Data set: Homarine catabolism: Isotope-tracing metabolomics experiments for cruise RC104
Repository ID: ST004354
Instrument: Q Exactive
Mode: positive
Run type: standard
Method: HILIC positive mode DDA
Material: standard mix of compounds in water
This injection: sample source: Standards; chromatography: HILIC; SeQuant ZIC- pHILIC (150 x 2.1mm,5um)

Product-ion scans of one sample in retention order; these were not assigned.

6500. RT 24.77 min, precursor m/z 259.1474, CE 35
Ion m/z	Int.
50.0315	26
65.0570	23
121.1129	25
128.9539	56
197.7773	30
206.0069	27
212.9893	92
220.7824	100
233.2950	30
235.9718	71
236.0050	50
250.9485	46

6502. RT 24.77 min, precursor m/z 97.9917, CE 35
Ion m/z	Int.
56.9656	100

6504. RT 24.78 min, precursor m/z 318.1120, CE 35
Ion m/z	Int.
57.9425	4
69.9184	4
84.8820	5
91.8857	5
128.9535	6
201.0071	6
205.9818	6
218.1069	5
219.0182	11
230.0331	13
248.0437	50
254.0334	21
268.9462	10
270.0645	23
272.0443	16
272.0806	19
288.0751	17
290.0906	84
292.9235	44
294.9358	24
295.0964	69
313.1066	100

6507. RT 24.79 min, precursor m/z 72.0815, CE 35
Ion m/z	Int.
55.0550	26
56.0503	1
57.0581	9
72.0815	100

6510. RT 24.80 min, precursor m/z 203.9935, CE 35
Ion m/z	Int.
136.9498	3
136.9878	6
154.9982	100
160.0038	4
162.9292	3
173.0089	28
178.0143	61
180.9773	3
196.0250	3
198.9879	5

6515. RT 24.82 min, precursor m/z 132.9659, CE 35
Ion m/z	Int.
72.0814	100
83.0072	30
86.9267	26
132.9657	38

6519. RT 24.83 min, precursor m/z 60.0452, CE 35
Ion m/z	Int.
60.0452	100
60.0816	1

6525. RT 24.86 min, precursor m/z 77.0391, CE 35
Ion m/z	Int.
50.0159	28
51.0238	100
51.4244	3
53.0394	23
62.8982	4
69.9193	4
77.0393	91

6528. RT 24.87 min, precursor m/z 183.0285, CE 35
Ion m/z	Int.
57.9415	2
81.0705	4
93.0706	3
95.0859	3
99.0448	3
109.1013	3
118.9864	3
123.0809	4
135.9919	3
135.9999	4
136.9965	76
137.0965	3
153.0099	3
154.0106	6
155.0070	100
156.9871	23
158.9910	2
160.0125	23
160.0621	5
174.9977	11
177.9342	4
178.0229	39

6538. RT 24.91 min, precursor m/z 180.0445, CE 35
Ion m/z	Int.
56.9656	4
62.9825	7
67.0499	3
72.8762	3
75.9582	3
97.9920	8
109.9337	3
116.0022	24
134.0126	82
134.9989	5
139.9485	3
152.0232	13
153.0097	8
156.9870	100
157.0286	3
174.9847	61
174.9911	11
174.9975	26
176.7946	3

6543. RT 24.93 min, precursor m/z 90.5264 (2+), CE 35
Ion m/z	Int.
55.6542	3
56.0584	6
56.9656	53
58.5054	4
59.3621	4
60.0452	19
67.1430	5
67.5106	29
68.0158	3
69.9258	4
69.9567	4
70.0658	9
72.0451	10
72.0815	100
72.8699	5
73.0848	15
76.5159	22
79.0184	19
79.3237	4
85.5210	7
88.0236	9
128.6509	4
132.7372	4
174.6075	4

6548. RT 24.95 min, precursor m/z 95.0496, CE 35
Ion m/z	Int.
53.0394	3
67.0550	3
72.0286	2
77.0393	2
81.0338	1
95.0497	100

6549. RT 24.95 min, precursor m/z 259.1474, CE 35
Ion m/z	Int.
57.9041	19
128.9538	49
165.1440	18
173.9924	22
212.9779	23
212.9885	100
235.9713	29
236.0047	44
250.9479	41

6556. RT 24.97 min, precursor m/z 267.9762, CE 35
Ion m/z	Int.
66.9009	27
70.0391	29
128.9535	88
136.0618	33
185.1079	30
221.1812	100

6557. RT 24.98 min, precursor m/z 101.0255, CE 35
Ion m/z	Int.
55.0551	4
56.0503	18
57.0455	5
58.0296	2
59.0612	100
59.9617	3
60.0452	14
72.9552	2
73.0767	4
83.0610	3
83.0694	2
84.0450	11
84.0688	6
97.0083	2
101.0255	18

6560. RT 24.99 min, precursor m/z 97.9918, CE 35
Ion m/z	Int.
56.9656	100

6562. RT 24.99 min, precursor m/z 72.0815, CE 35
Ion m/z	Int.
53.0394	1
55.0551	26
56.0503	1
57.0581	9
72.0815	100

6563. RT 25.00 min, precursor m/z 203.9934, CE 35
Ion m/z	Int.
136.9877	6
154.9982	100
160.0038	5
173.0089	29
177.9661	2
178.0143	63
180.9778	4
181.0005	5
196.0255	3
198.9883	4

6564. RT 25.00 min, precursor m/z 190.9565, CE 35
Ion m/z	Int.
51.9584	5
62.0598	5
76.0969	6
85.0118	7
97.9208	6
164.9901	17
190.9565	100
